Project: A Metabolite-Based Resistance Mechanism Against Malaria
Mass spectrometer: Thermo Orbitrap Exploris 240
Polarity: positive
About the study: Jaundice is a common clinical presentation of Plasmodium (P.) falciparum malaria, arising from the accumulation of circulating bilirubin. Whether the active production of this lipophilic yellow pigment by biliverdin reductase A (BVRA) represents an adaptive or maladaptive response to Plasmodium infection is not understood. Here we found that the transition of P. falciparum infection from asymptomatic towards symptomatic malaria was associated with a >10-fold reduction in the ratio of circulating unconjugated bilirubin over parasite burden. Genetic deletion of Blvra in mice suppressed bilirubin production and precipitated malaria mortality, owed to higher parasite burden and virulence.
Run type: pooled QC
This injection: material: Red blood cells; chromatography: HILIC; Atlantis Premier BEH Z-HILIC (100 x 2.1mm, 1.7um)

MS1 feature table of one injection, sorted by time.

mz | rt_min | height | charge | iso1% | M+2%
166.0860 | 8.75 | 4.3e4 | - | - | -
115.1228 | 8.78 | 4.1e5 | - | - | -
72.0807 | 8.78 | 2.5e5 | - | - | -
187.1074 | 8.80 | 1.9e5 | 1 | 8 | -
245.1063 | 8.81 | 8.7e4 | - | - | -
274.0853 | 8.81 | 6.2e4 | 1 | 16 | -
374.3009 | 8.83 | 4.1e4 | - | - | -
252.0774 | 8.83 | 4.0e4 | - | - | -
192.0030 | 8.86 | 3.7e4 | - | - | -
261.1441 | 8.88 | 2.7e5 | - | - | -
88.0755 | 8.88 | 2.5e5 | - | - | -
176.0291 | 8.88 | 1.2e5 | - | - | -
278.1230 | 8.88 | 9.7e4 | - | - | -
118.0860 | 8.89 | 4.3e5 | - | - | -
253.1213 | 8.89 | 6.1e4 | - | - | -
244.0277 | 8.91 | 8.4e4 | - | - | -
380.3365 | 8.91 | 5.3e4 | - | - | -
260.1488 | 8.91 | 4.1e4 | - | - | -
312.0150 | 8.91 | 4.1e4 | - | - | -
195.1225 | 8.92 | 2.8e5 | - | - | -
86.0598 | 8.92 | 7.7e4 | - | - | -
247.1285 | 8.92 | 7.1e4 | - | - | -
136.0478 | 8.94 | 4.2e5 | - | - | -
438.3782 | 8.94 | 6.5e4 | 1 | 41 | -
253.2635 | 8.94 | 5.2e4 | - | - | -
363.0710 | 8.94 | 4.3e4 | - | - | -
190.1257 | 8.95 | 7.4e4 | - | - | -
61.0395 | 8.95 | 4.4e4 | - | - | -
141.1384 | 8.95 | 4.3e4 | - | - | -
406.1313 | 8.97 | 2.1e5 | 1 | 16 | -
247.1397 | 8.97 | 1.7e5 | - | - | -
422.1052 | 8.97 | 1.1e5 | - | - | -
384.1493 | 8.97 | 1.1e5 | - | - | -
537.2006 | 8.97 | 6.8e4 | - | - | -
190.1295 | 8.97 | 5.8e4 | - | - | -
227.1387 | 8.97 | 5.1e4 | - | - | -
132.0732 | 8.98 | 5.1e5 | - | - | -
132.0711 | 8.98 | 1.3e5 | - | - | -
233.0782 | 8.98 | 7.3e4 | - | - | -
192.1228 | 8.98 | 5.2e4 | - | - | -
